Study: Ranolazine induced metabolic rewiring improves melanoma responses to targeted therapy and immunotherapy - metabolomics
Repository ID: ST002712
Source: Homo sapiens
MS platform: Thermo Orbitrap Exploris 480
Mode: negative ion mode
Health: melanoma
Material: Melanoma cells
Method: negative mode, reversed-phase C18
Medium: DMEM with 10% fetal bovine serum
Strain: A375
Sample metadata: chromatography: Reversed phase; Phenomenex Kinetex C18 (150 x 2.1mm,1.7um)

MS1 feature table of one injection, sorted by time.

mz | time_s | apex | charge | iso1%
551.362 | 197 | 6.8e4 | - | -
98.819 | 197 | 6.6e4 | - | -
65.260 | 197 | 5.7e4 | - | -
186.881 | 197 | 5.3e4 | - | -
716.524 | 197 | 6.8e5 | 1 | 44
790.538 | 197 | 4.9e5 | - | -
746.513 | 197 | 4.7e5 | - | -
459.233 | 197 | 3.8e5 | - | -
740.524 | 197 | 3.7e5 | 1 | 46
98.320 | 197 | 3.1e5 | - | -
396.285 | 197 | 2.3e5 | - | -
433.333 | 197 | 2.1e5 | - | -
248.973 | 197 | 1.9e5 | - | -
788.523 | 197 | 1.7e5 | 1 | 61
639.557 | 197 | 1.2e5 | - | -
78.919 | 197 | 1.1e5 | - | -
160.911 | 197 | 8.8e4 | - | -
100.827 | 197 | 6.8e4 | - | -
115.004 | 197 | 6.3e4 | - | -
240.077 | 197 | 5.8e4 | - | -
227.399 | 198 | 6.9e5 | - | -
400.307 | 198 | 6.8e5 | 1 | 29
420.296 | 198 | 4.3e5 | 1 | 28
764.523 | 198 | 3.9e5 | 1 | 44
792.555 | 198 | 2.1e5 | 1 | 62
133.992 | 198 | 9.3e4 | - | -
104.582 | 198 | 9.1e4 | - | -
736.529 | 198 | 6.7e4 | - | -
116.035 | 198 | 5.7e4 | - | -
104.331 | 198 | 3.6e5 | - | -
284.268 | 198 | 2.2e5 | - | -
642.576 | 198 | 2.1e5 | - | -
785.670 | 198 | 1.7e5 | 1 | 61
418.342 | 198 | 1.7e5 | - | -
763.511 | 198 | 9.2e4 | - | -
752.551 | 198 | 8.7e4 | - | -
874.652 | 198 | 8.5e4 | - | -
98.319 | 198 | 7.0e4 | - | -
478.294 | 198 | 6.8e4 | - | -
418.307 | 198 | 1.5e5 | - | -
